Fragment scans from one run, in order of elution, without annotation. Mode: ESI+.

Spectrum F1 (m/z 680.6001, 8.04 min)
#1 575.4917	100
#2 408.3173	59
#3 382.3008	51
#4 409.3199	51
#5 381.2979	39
#6 383.3065	37
#7 663.4521	34
#8 407.3172	24
#9 663.5439	23
#10 574.4926	22
#11 380.2876	17
#12 607.3922	16
#13 603.5278	15
#14 573.4834	10
#15 495.2598	9
#16 551.3329	9
#17 379.2839	7
#18 59.0634	4
#19 263.2352	4
#20 264.2365	4
#21 602.5146	3
#22 439.1979	3

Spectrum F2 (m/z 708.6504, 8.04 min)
#1 88.1142	100
#2 626.5265	18
#3 663.4720	11
#4 88.0782	7
#5 691.5800	7
#6 593.5305	6
#7 551.3174	6
#8 648.4482	6
#9 585.5834	5
#10 663.4456	5
#11 690.5389	4
#12 603.5839	4
#13 603.6116	4
#14 602.5891	4
#15 575.5056	4
#16 74.1030	4
#17 495.2579	3
#18 442.3652	3
#19 100.1135	3
#20 593.4995	3
#21 451.3141	2
#22 89.1191	2

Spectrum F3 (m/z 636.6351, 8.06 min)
#1 636.6385	100
#2 601.5198	42
#3 339.2896	21
#4 337.2679	18
#5 59.0630	16
#6 619.5388	5
#7 618.6367	3
#8 264.2685	3
#9 619.5604	3
#10 263.2310	2
#11 578.5718	2
#12 618.5806	2
#13 619.5252	2
#14 618.6038	2
#15 603.5350	1
#16 539.4006	1
#17 266.2819	1
#18 578.6000	1
#19 81.0733	1
#20 60.0852	1

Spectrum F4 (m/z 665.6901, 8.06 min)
#1 630.5527	100
#2 648.5626	29
#3 368.3250	22
#4 338.2778	18
#5 339.2887	16
#6 366.3076	16
#7 340.2939	16
#8 365.3041	13
#9 337.2744	13
#10 367.3214	12
#11 556.5185	1
#12 629.5471	1
#13 88.1137	1
#14 602.5884	1

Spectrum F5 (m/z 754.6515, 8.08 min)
#1 754.6423	100
#2 737.5929	68
#3 549.4849	29
#4 577.5193	28
#5 481.3865	23
#6 463.3773	20
#7 551.4911	17
#8 719.6087	17
#9 313.2725	11
#10 719.6400	11
#11 465.3942	10
#12 550.5009	9
#13 495.4488	7
#14 493.4249	7
#15 480.3739	7
#16 481.3384	6
#17 455.3639	6
#18 523.4775	6
#19 437.3580	5
#20 579.5089	5
#21 283.2617	5
#22 454.3614	4

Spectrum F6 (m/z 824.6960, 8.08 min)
#1 824.6892	100
#2 491.3716	85
#3 789.6576	54
#4 575.5009	42
#5 467.3703	34
#6 549.4901	16
#7 551.5012	11
#8 577.5159	11
#9 533.4106	10
#10 807.6485	9
#11 731.6279	8
#12 495.4412	7
#13 493.3975	6
#14 551.4263	6
#15 806.6812	6
#16 507.4011	6
#17 747.6199	6
#18 807.6257	5
#19 549.4725	5
#20 550.4247	4
#21 465.3722	4
#22 465.3560	4

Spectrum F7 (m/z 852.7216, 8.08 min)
#1 817.6885	100
#2 561.4492	78
#3 521.4534	66
#4 549.4891	32
#5 589.4805	30
#6 491.3604	30
#7 835.6930	28
#8 184.0730	22
#9 523.4672	18
#10 493.3798	17
#11 591.4789	15
#12 563.4747	15
#13 575.5017	14
#14 535.4236	14
#15 522.4528	14
#16 577.5188	14
#17 553.4036	12
#18 543.4285	10
#19 757.5972	10
#20 492.3747	10
#21 495.3776	8
#22 835.6364	8

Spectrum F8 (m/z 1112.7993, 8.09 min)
#1 1112.8010	100
#2 309.2793	17
#3 1104.2665	8
#4 1104.2996	3
#5 311.2766	2
#6 727.4713	1

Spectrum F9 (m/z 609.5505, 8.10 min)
#1 338.2774	100
#2 337.2753	76
#3 609.5486	57
#4 591.5793	38
#5 591.5235	35
#6 339.2937	30
#7 327.2956	20
#8 255.2859	15
#9 326.2648	15
#10 592.5294	12
#11 591.5465	12
#12 574.4795	9
#13 313.2747	9
#14 592.3654	8
#15 320.3316	8
#16 254.2845	7
#17 592.5560	6
#18 109.1029	4
#19 591.6050	4
#20 162.1346	3
#21 282.2837	3
#22 265.2706	3

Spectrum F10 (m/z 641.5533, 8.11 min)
#1 641.5566	100
#2 536.4794	27
#3 606.5462	26
#4 368.2867	17
#5 382.3032	16
#6 367.2834	14
#7 370.3046	13
#8 381.2946	12
#9 369.3018	9
#10 564.5202	8
#11 550.4872	6
#12 535.4701	5
#13 356.2833	5
#14 341.2971	5
#15 384.3178	5
#16 355.2888	4
#17 340.2917	4
#18 605.5521	3
#19 396.3150	3
#20 343.3060	3
#21 342.3082	3
#22 395.3139	3

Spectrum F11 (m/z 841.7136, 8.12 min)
#1 841.7091	100
#2 184.0718	14
#3 683.5342	5
#4 656.5524	4
#5 575.5058	3
#6 656.5813	2
#7 585.4553	2
#8 796.5413	1
#9 482.3571	1
#10 823.7126	1
#11 655.5814	1
#12 603.5267	1
#13 578.5247	1
#14 577.5372	1
#15 574.5122	1
#16 508.3675	1
#17 125.0040	1
#18 773.6307	1
#19 69.0476	1
#20 601.5052	1
#21 600.5054	1

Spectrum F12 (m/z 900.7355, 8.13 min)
#1 601.5169	100
#2 865.6938	60
#3 603.5311	56
#4 883.7048	41
#5 882.7130	38
#6 573.4788	29
#7 603.4684	20
#8 575.4994	19
#9 601.4325	15
#10 883.7888	15
#11 643.4598	14
#12 599.5124	13
#13 605.4665	12
#14 611.4468	11
#15 883.7557	10
#16 841.6058	10
#17 585.4488	9
#18 577.5236	9
#19 549.4731	9
#20 600.4758	7
#21 590.4844	7
#22 575.5309	7

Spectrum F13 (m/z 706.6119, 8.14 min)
#1 601.5084	100
#2 408.3218	84
#3 409.3224	76
#4 407.3168	47
#5 689.5582	40
#6 600.5068	29
#7 410.3396	13
#8 573.4678	11
#9 671.5548	9
#10 411.3372	9
#11 572.4937	4
#12 406.3003	4
#13 263.2343	4
#14 264.2463	3
#15 671.5956	3
#16 599.4993	3

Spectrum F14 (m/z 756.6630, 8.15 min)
#1 756.6537	100
#2 521.4592	75
#3 467.4049	74
#4 465.3927	63
#5 439.3797	45
#6 577.5275	35
#7 493.4264	34
#8 483.3680	30
#9 549.4863	28
#10 522.4474	19
#11 523.4663	19
#12 551.4993	18
#13 739.6028	16
#14 739.6340	16
#15 721.6182	16
#16 739.6609	15
#17 511.4243	15
#18 523.4448	14
#19 550.4844	13
#20 523.4805	13
#21 315.2745	12
#22 482.3725	10

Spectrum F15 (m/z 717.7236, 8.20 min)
#1 717.7184	100
#2 88.1135	30
#3 630.6183	19
#4 461.3343	10
#5 700.5668	7
#6 635.5014	7
#7 184.0724	7
#8 632.5233	6
#9 612.5045	4
#10 612.6163	4
#11 576.5055	4
#12 602.5125	4
#13 545.4531	3
#14 287.2368	3
#15 369.2964	3
#16 69.0441	3
#17 461.3604	2
#18 426.3775	2
#19 266.2919	2
#20 673.4974	2
#21 602.5230	2
#22 195.0975	1

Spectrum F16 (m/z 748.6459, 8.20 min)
#1 88.1122	100
#2 573.4669	54
#3 477.3626	54
#4 547.4764	24
#5 633.5815	21
#6 100.1142	17
#7 451.3580	17
#8 437.3625	13
#9 573.5035	10
#10 492.3542	9
#11 309.2802	7
#12 118.1202	7
#13 577.5345	5
#14 521.4347	5
#15 491.4136	5
#16 74.0965	4

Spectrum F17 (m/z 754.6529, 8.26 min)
#1 754.6505	100
#2 577.5148	38
#3 549.4904	26
#4 481.3867	26
#5 551.4991	9
#6 537.4510	8
#7 523.4677	8
#8 313.2767	7
#9 737.6322	7
#10 495.4404	5
#11 565.4850	5
#12 579.5250	5
#13 480.3790	5
#14 463.3753	4
#15 521.4576	4
#16 509.4144	4
#17 339.2932	4
#18 454.3556	3
#19 409.3287	3
#20 593.5162	3
#21 467.4048	3
#22 719.6215	3

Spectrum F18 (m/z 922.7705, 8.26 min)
#1 922.7627	100
#2 887.7336	20
#3 577.5184	11
#4 631.4870	9
#5 869.7175	8
#6 575.5043	8
#7 591.4963	7
#8 615.4956	5
#9 649.5095	4
#10 905.7203	3
#11 871.7295	3
#12 589.4688	3
#13 605.4804	3
#14 587.4565	3
#15 827.6455	3
#16 576.5062	3
#17 467.3768	2
#18 590.4831	2
#19 746.6234	2
#20 623.4929	2
#21 578.5266	2
#22 633.5108	2

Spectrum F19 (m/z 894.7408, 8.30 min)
#1 894.7374	100
#2 549.4877	22
#3 587.4678	14
#4 719.5834	13
#5 843.7038	11
#6 589.4825	8
#7 603.4588	5
#8 463.3430	4
#9 615.5001	4
#10 859.7079	4
#11 561.4503	3
#12 621.4767	3
#13 535.4018	2
#14 605.4791	2
#15 277.2162	2
#16 503.3781	2
#17 505.3867	2
#18 465.3601	2
#19 825.6932	1
#20 563.5049	1
#21 877.7117	1
#22 841.6844	1

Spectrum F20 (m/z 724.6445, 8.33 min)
#1 724.6431	100
#2 88.1140	69
#3 577.5173	20
#4 451.3418	4
#5 425.3269	2
#6 605.5506	1
#7 521.4608	1
#8 88.0755	1
#9 493.4268	1

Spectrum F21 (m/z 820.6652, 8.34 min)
#1 521.3828	100
#2 523.3965	66
#3 785.6612	50
#4 601.5207	49
#5 547.4684	38
#6 549.4852	34
#7 575.4974	31
#8 803.6432	23
#9 785.6269	20
#10 603.5455	20
#11 547.3953	19
#12 771.6064	13
#13 521.4526	12
#14 479.3708	12
#15 521.4717	11
#16 523.4473	9
#17 802.6370	9
#18 602.5351	9
#19 520.4053	7
#20 818.0612	7
#21 549.4391	7
#22 603.4948	6

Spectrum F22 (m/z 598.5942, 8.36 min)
#1 563.5394	100
#2 581.5493	56
#3 339.2901	44
#4 313.2738	34
#5 311.2580	9
#6 341.2946	2
#7 340.2952	2
#8 580.5383	2
#9 265.2545	1

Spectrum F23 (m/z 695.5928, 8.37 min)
#1 695.5867	100
#2 580.5377	46
#3 59.0637	17
#4 579.5182	2
#5 575.5024	2
#6 632.6218	1
#7 635.4847	1
#8 409.3333	1
#9 155.0092	1
#10 381.3004	1
#11 407.2576	1
#12 265.2673	1
#13 547.4825	1

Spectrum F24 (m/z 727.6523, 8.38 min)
#1 645.5408	100
#2 667.4982	13
#3 343.1919	10
#4 524.4904	9
#5 453.3665	8
#6 659.5338	6
#7 523.4696	6
#8 524.4683	5
#9 88.1124	4
#10 606.5567	4
#11 426.3503	3
#12 89.1172	3
#13 524.4474	3
#14 710.5127	3
#15 578.5289	2
#16 343.2002	2
#17 454.3599	2
#18 686.5189	2
#19 454.3404	1

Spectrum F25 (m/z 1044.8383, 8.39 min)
#1 654.5627	100
#2 1044.8513	38
#3 381.3008	20
#4 549.4897	16
#5 383.3186	10
#6 391.2772	10
#7 603.5375	7
#8 391.2928	5
#9 637.5456	4
#10 880.6332	3
#11 343.0146	3
#12 1009.7905	2
#13 149.0327	1

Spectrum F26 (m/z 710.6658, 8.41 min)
#1 88.1136	100
#2 605.5610	41
#3 605.6069	36
#4 453.3261	18
#5 74.1000	17
#6 628.5174	10
#7 623.6182	10
#8 265.2728	9
#9 339.2906	8
#10 409.3353	6

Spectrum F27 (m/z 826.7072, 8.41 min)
#1 493.3887	100
#2 467.3744	54
#3 577.5172	47
#4 791.6780	34
#5 551.5028	18
#6 549.4785	13
#7 535.4391	12
#8 579.5216	11
#9 808.7053	10
#10 749.6399	8
#11 465.3557	6
#12 578.5234	6
#13 791.6409	5
#14 809.6708	4
#15 535.3947	4
#16 549.5023	3
#17 809.6443	3
#18 523.4672	3
#19 581.4933	3
#20 534.4180	2
#21 533.4266	2
#22 600.4892	2

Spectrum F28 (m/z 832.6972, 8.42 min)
#1 832.6976	100
#2 797.6632	33
#3 535.4359	16
#4 599.5049	15
#5 573.4864	12
#6 519.4424	12
#7 815.6688	11
#8 545.4567	11
#9 589.4806	10
#10 561.4496	10
#11 521.4561	7
#12 615.4996	6
#13 547.4688	6
#14 533.4192	6
#15 559.4285	5
#16 571.4650	4
#17 575.5049	4
#18 772.6019	4
#19 517.4302	4
#20 587.4641	3
#21 537.4482	3
#22 601.5222	3

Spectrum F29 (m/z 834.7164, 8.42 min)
#1 799.6813	100
#2 834.7101	71
#3 545.4552	29
#4 547.4731	15
#5 519.4420	14
#6 571.4698	11
#7 573.4870	10
#8 493.3889	9
#9 817.6884	8
#10 599.5032	8
#11 517.4227	7
#12 781.6640	5
#13 575.5038	5
#14 521.4561	5
#15 601.5148	2
#16 543.4455	2
#17 537.4231	2
#18 603.5370	2
#19 701.5778	2
#20 535.4003	2
#21 311.2569	2
#22 263.2381	1

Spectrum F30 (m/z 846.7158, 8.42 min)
#1 846.7197	100
#2 661.6095	19
#3 829.6624	17
#4 549.4882	15
#5 575.5035	9
#6 811.6819	9
#7 547.4692	7
#8 550.4899	6
#9 590.4907	6
#10 573.4827	6
#11 573.4071	5
#12 547.3914	5
#13 811.6500	4
#14 549.4137	4
#15 601.5352	4
#16 575.4389	3
#17 629.4864	3
#18 592.5099	3
#19 549.4520	3
#20 589.4977	3
#21 531.4433	3
#22 529.4193	3

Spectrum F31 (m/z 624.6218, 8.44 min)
#1 339.2881	100
#2 589.5549	97
#3 607.5652	59
#4 338.2773	42
#5 606.6078	37
#6 337.2736	16
#7 606.5506	7
#8 340.2954	7
#9 265.2712	6
#10 341.2979	5
#11 624.6266	4
#12 236.2355	4
#13 268.2991	3
#14 269.3051	3
#15 237.2423	3
#16 264.2687	3
#17 588.5827	3
#18 365.2998	3
#19 266.2771	2
#20 270.3075	2
#21 265.2540	2
#22 313.2733	2

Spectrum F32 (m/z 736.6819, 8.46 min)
#1 74.0990	100
#2 88.1135	32
#3 631.6193	16
#4 701.5767	14
#5 719.5558	12
#6 649.6379	9
#7 579.5532	6
#8 701.5494	5
#9 453.3083	5
#10 701.3856	5
#11 262.2580	5
#12 89.1162	4
#13 648.4939	4
#14 431.2898	4
#15 631.6362	4
#16 549.4825	4
#17 100.1117	3
#18 463.3504	3
#19 719.5917	3
#20 719.6561	3
#21 178.9977	3
#22 654.5989	3

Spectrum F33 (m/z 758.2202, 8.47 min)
#1 758.2217	100
#2 281.0507	23
#3 503.1081	14
#4 429.0876	10
#5 341.0189	10
#6 355.0703	6
#7 415.0375	6
#8 221.0856	4
#9 326.9662	2
#10 147.0653	2
#11 207.0321	1
#12 266.9995	1
#13 295.1042	1
#14 741.1927	1
#15 524.4830	1
#16 474.9986	1

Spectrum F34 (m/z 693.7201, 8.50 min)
#1 693.7216	100
#2 88.1142	39
#3 606.6161	18
#4 630.6165	15
#5 658.5900	15
#6 648.6299	7
#7 262.2540	6
#8 339.2907	3
#9 588.6061	3
#10 676.6054	3
#11 338.2789	2
#12 266.2871	2
#13 396.3571	2
#14 340.2924	2
#15 394.3398	2
#16 337.2737	2
#17 393.3339	1
#18 395.3437	1
#19 676.5771	1
#20 395.3221	1
#21 676.6281	1
#22 612.6024	1

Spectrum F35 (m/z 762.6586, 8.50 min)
#1 762.6606	100
#2 577.5194	24
#3 74.0977	11
#4 184.0740	10
#5 100.1131	6
#6 573.5047	5
#7 283.0478	4
#8 281.0464	4
#9 507.1043	3
#10 621.6187	3
#11 430.0822	2
#12 223.0845	2
#13 577.5533	2
#14 282.0469	2
#15 505.0858	2
#16 621.6335	2
#17 576.5050	1
#18 296.1129	1
#19 267.9904	1
#20 147.0683	1
#21 407.3208	1
#22 356.0644	1

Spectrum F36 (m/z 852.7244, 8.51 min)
#1 852.7200	100
#2 577.5186	26
#3 817.6875	18
#4 579.4595	18
#5 523.4748	12
#6 493.3860	9
#7 835.7049	9
#8 561.4467	8
#9 607.4920	8
#10 575.5040	6
#11 551.4988	5
#12 603.5351	5
#13 549.4868	4
#14 578.4557	3
#15 295.2262	3
#16 524.4749	2
#17 589.4865	2
#18 606.4689	2
#19 313.2717	2
#20 578.5306	2
#21 799.6801	2
#22 525.4784	2

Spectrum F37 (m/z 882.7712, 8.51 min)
#1 591.4955	100
#2 847.7339	48
#3 551.5023	44
#4 865.6967	25
#5 794.6011	23
#6 587.4705	23
#7 590.4894	17
#8 585.4485	16
#9 597.4830	10
#10 549.4871	10
#11 563.4678	9
#12 589.4833	8
#13 864.6755	8
#14 577.5198	8
#15 550.4930	7
#16 593.5064	7
#17 865.7461	6
#18 611.4687	6
#19 573.4855	6
#20 609.4960	5
#21 864.7187	5
#22 829.7143	4

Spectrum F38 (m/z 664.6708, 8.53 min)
#1 664.6692	100
#2 646.6382	29
#3 59.0637	12
#4 629.5504	8
#5 279.2897	6
#6 608.3838	6
#7 496.2650	5
#8 549.4913	5
#9 647.6599	5
#10 647.5473	5
#11 628.6204	4
#12 278.2836	4
#13 408.3104	4
#14 629.5214	3
#15 549.4705	3
#16 606.6331	3
#17 296.2870	2
#18 551.3265	2
#19 280.2886	2
#20 647.6222	2
#21 552.3295	1
#22 297.2912	1

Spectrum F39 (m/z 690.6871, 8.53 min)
#1 690.6837	100
#2 59.0659	11
#3 632.6193	11
#4 575.5082	9
#5 673.5799	8
#6 655.5645	6
#7 575.4786	5
#8 574.4888	4
#9 672.5601	4
#10 262.2228	4
#11 546.5010	3
#12 589.6213	3
#13 269.2156	2
#14 369.3408	2
#15 588.6159	2
#16 549.5020	2
#17 528.4861	2
#18 434.3411	1
#19 412.3459	1
#20 369.3198	1
#21 287.2336	1
#22 261.2227	1

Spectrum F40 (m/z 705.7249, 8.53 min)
#1 705.7241	100
#2 606.6165	73
#3 632.6330	63
#4 74.0995	24
#5 266.2811	23
#6 409.3297	21
#7 600.5007	15
#8 340.3597	9
#9 601.5285	9
#10 688.5710	8
#11 433.3407	7
#12 319.1907	7
#13 588.5919	7
#14 407.3174	6
#15 383.3156	6
#16 588.6273	6
#17 630.6329	5
#18 688.5969	4
#19 614.6171	4
#20 522.4651	3
#21 184.0792	3
#22 284.2930	3

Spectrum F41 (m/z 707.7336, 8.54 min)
#1 602.5212	100
#2 408.3188	58
#3 410.3348	58
#4 409.3314	39
#5 407.3157	38
#6 574.4916	26
#7 690.5736	19
#8 434.3344	16
#9 601.5187	12
#10 412.3485	11
#11 433.3302	10
#12 411.3461	7
#13 573.4828	5
#14 436.3494	5
#15 672.5629	4
#16 263.2372	3
#17 435.3472	3
#18 264.2408	2
#19 261.2212	2
#20 384.3177	2
#21 265.2536	2
#22 520.4421	2

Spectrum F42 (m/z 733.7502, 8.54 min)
#1 436.3496	100
#2 600.5052	90
#3 435.3471	61
#4 716.5875	45
#5 438.3664	16
#6 599.5057	14
#7 490.3983	9
#8 572.4769	9
#9 518.4285	8
#10 546.4592	8
#11 437.3620	8
#12 517.4225	7
#13 462.3708	6
#14 698.5822	6
#15 263.2360	5
#16 461.3582	5
#17 102.1289	4
#18 434.3332	4
#19 516.4064	4
#20 489.3947	3
#21 574.4888	3
#22 264.2382	3

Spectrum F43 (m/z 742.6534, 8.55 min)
#1 551.5004	100
#2 742.6572	32
#3 313.2735	27
#4 569.5267	4
#5 519.4352	4
#6 451.3711	3
#7 469.3344	3
#8 575.5040	2
#9 627.5351	2
#10 239.2325	2
#11 707.6057	2
#12 660.5319	1
#13 445.3216	1

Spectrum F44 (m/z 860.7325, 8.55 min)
#1 825.6929	100
#2 860.7263	64
#3 573.4874	19
#4 571.4710	19
#5 547.4681	13
#6 545.4554	8
#7 563.4637	8
#8 589.4781	7
#9 843.6956	5
#10 807.6849	5
#11 597.4860	5
#12 599.4997	4
#13 569.4565	4
#14 261.2208	3
#15 575.5005	3
#16 543.4393	2
#17 549.4825	2
#18 601.5139	2
#19 311.2555	2
#20 842.7288	2
#21 561.4244	2
#22 497.4350	1

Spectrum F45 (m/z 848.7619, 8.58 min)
#1 813.6946	100
#2 575.5052	47
#3 549.4894	41
#4 549.4117	26
#5 577.5134	24
#6 559.4668	23
#7 603.5341	19
#8 551.4979	13
#9 551.4231	13
#10 575.4395	12
#11 831.6600	12
#12 573.4811	11
#13 533.4513	11
#14 571.4761	11
#15 547.4737	11
#16 601.5109	9
#17 587.5038	9
#18 585.4918	7
#19 545.4421	7
#20 545.4658	6
#21 795.6815	6
#22 521.4588	6

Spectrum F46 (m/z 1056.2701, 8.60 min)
#1 1056.2694	100
#2 371.0992	22
#3 355.0722	11
#4 968.7960	11
#5 445.1234	9
#6 429.0875	8
#7 281.0532	5
#8 341.0186	4
#9 267.0069	2

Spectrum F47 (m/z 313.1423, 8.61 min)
#1 149.0228	100
#2 91.0562	84
#3 205.0950	24
#4 121.0255	2

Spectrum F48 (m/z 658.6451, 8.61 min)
#1 441.3840	100
#2 440.3810	92
#3 413.3500	56
#4 412.3515	55
#5 525.4778	45
#6 385.3219	45
#7 384.3213	42
#8 469.4155	42
#9 468.4113	34
#10 439.3776	26
#11 383.3174	25
#12 524.4751	25
#13 640.6356	25
#14 497.4467	19
#15 266.2854	16
#16 523.4678	9
#17 411.3404	8
#18 411.3576	8
#19 553.5102	7
#20 656.5029	6
#21 467.4127	6
#22 496.4514	6

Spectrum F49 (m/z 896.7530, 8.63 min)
#1 896.7545	100
#2 551.5045	17
#3 589.4800	17
#4 721.6012	6
#5 467.3742	6
#6 845.7236	5
#7 605.4778	4
#8 277.2183	2
#9 491.4063	2
#10 599.5082	2
#11 879.7090	2
#12 505.3952	2
#13 465.3460	1
#14 879.7537	1
#15 575.4916	1
#16 861.7354	1
#17 597.4802	1
#18 623.5045	1
#19 601.5129	1
#20 506.4106	1
#21 293.2101	1
#22 605.4565	1

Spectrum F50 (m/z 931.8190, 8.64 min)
#1 896.7298	100
#2 602.5217	78
#3 632.4962	39
#4 614.4888	35
#5 601.5198	34
#6 914.7497	30
#7 878.7250	28
#8 634.5105	26
#9 631.4869	26
#10 633.5043	21
#11 616.4988	18
#12 613.4833	15
#13 615.4967	14
#14 491.3756	13
#15 880.7316	13
#16 532.4108	12
#17 604.5349	12
#18 796.6446	11
#19 494.3956	11
#20 618.5137	10
#21 295.2289	10
#22 492.3783	8

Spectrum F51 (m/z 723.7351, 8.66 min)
#1 706.5017	100
#2 723.7388	62
#3 59.0634	46
#4 88.1126	34
#5 608.5714	18
#6 618.6199	13
#7 425.3534	12
#8 451.3750	12
#9 636.6387	11
#10 426.3611	10
#11 618.6027	9
#12 688.5988	9
#13 580.3477	8
#14 691.6002	8
#15 604.5302	8
#16 407.3613	6
#17 721.2944	6
#18 663.4755	6
#19 450.3349	5
#20 173.1292	5
#21 453.2193	4
#22 496.4409	4

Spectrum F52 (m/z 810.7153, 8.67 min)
#1 810.7103	100
#2 523.4706	80
#3 521.4556	74
#4 519.4384	65
#5 495.4407	35
#6 547.4716	34
#7 549.4862	34
#8 775.6805	30
#9 793.6830	19
#10 577.5181	15
#11 575.5045	15
#12 493.4252	14
#13 537.4411	11
#14 551.5002	8
#15 576.5042	5
#16 536.4382	4
#17 565.4763	4
#18 539.4600	4
#19 593.4992	4
#20 522.4644	4
#21 550.4868	3
#22 605.5415	3

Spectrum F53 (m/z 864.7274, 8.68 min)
#1 829.7145	100
#2 575.4915	27
#3 574.4879	23
#4 549.4784	15
#5 548.4761	15
#6 547.4661	15
#7 573.4828	12
#8 577.5148	10
#9 847.7132	8
#10 811.7061	6
#11 601.5099	5
#12 813.6883	5
#13 591.4632	5
#14 828.7181	5
#15 576.5034	5
#16 537.4877	4
#17 605.4641	4
#18 603.5267	3
#19 545.4507	3
#20 846.7280	3
#21 591.4998	2
#22 521.4509	2

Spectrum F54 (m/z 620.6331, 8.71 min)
#1 620.6294	100
#2 602.6208	52
#3 266.2835	38
#4 354.3720	17
#5 284.2938	7
#6 618.6508	1
#7 280.2991	1

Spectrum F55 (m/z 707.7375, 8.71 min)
#1 707.7378	100
#2 88.1133	38
#3 620.6302	20
#4 602.5183	12
#5 524.4733	7
#6 410.3371	7
#7 690.5699	5
#8 433.3202	5
#9 440.3836	4
#10 602.6193	4
#11 409.3322	4
#12 69.0463	4
#13 434.3281	4
#14 384.3184	3
#15 672.6050	3
#16 466.3943	3
#17 550.4988	3
#18 462.3448	2
#19 408.3291	2
#20 407.3244	2
#21 266.2833	2
#22 546.4827	2

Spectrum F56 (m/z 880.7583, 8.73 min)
#1 880.7525	100
#2 589.4809	32
#3 551.4986	20
#4 845.7195	19
#5 549.4858	9
#6 607.4872	8
#7 863.7303	5
#8 577.5116	5
#9 507.4020	5
#10 827.7014	5
#11 563.4613	4
#12 591.4921	4
#13 467.3727	4
#14 603.5377	3
#15 277.2175	3
#16 829.7228	2
#17 721.5876	2
#18 550.4927	2
#19 588.4747	2
#20 313.2731	2
#21 606.4793	2
#22 575.5009	2

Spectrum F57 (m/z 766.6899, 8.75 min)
#1 102.1292	100
#2 577.5168	72
#3 493.3899	19
#4 467.3733	11
#5 549.4838	5
#6 100.1156	4
#7 102.0928	3
#8 155.1072	3
#9 563.5129	2
#10 60.0848	2
#11 467.3498	2
#12 467.4019	2
#13 749.5926	2
#14 581.5452	2

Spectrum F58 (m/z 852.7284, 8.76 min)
#1 852.7225	100
#2 523.4716	42
#3 561.4503	28
#4 589.4811	19
#5 801.6980	12
#6 817.6924	11
#7 545.4557	9
#8 799.6799	6
#9 573.4865	5
#10 277.2158	5
#11 834.7216	4
#12 577.5186	4
#13 783.6907	4
#14 549.4890	2
#15 261.2220	2
#16 551.5014	2
#17 259.2070	2
#18 313.2734	2
#19 563.4586	2
#20 579.5338	2
#21 333.2444	2
#22 285.2429	1

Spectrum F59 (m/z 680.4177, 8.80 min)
#1 663.4533	100
#2 495.2719	42
#3 575.4982	39
#4 407.3167	34
#5 383.3197	32
#6 409.3306	30
#7 551.3203	28
#8 551.3395	15
#9 607.3947	14
#10 645.5920	12
#11 337.2788	9
#12 245.2271	6
#13 239.2282	6
#14 577.4975	4
#15 439.2207	4
#16 680.4234	3
#17 577.5331	3
#18 662.6539	2
#19 607.3651	1
#20 439.2082	1
#21 383.1335	1

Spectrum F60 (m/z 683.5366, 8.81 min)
#1 578.5226	100
#2 410.3357	79
#3 409.3321	58
#4 384.3201	43
#5 383.3165	37
#6 577.5197	18
#7 550.4905	5
#8 265.2524	3
#9 412.3492	3
#10 666.5739	3
#11 411.3475	2
#12 266.2563	2
#13 239.2379	2
#14 382.3054	1
#15 381.3004	1
#16 71.0518	1

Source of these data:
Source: Homo sapiens
Treatment: vehicle control (untreated)
Material: white adipose tissue
Method: positive ion mode
Title: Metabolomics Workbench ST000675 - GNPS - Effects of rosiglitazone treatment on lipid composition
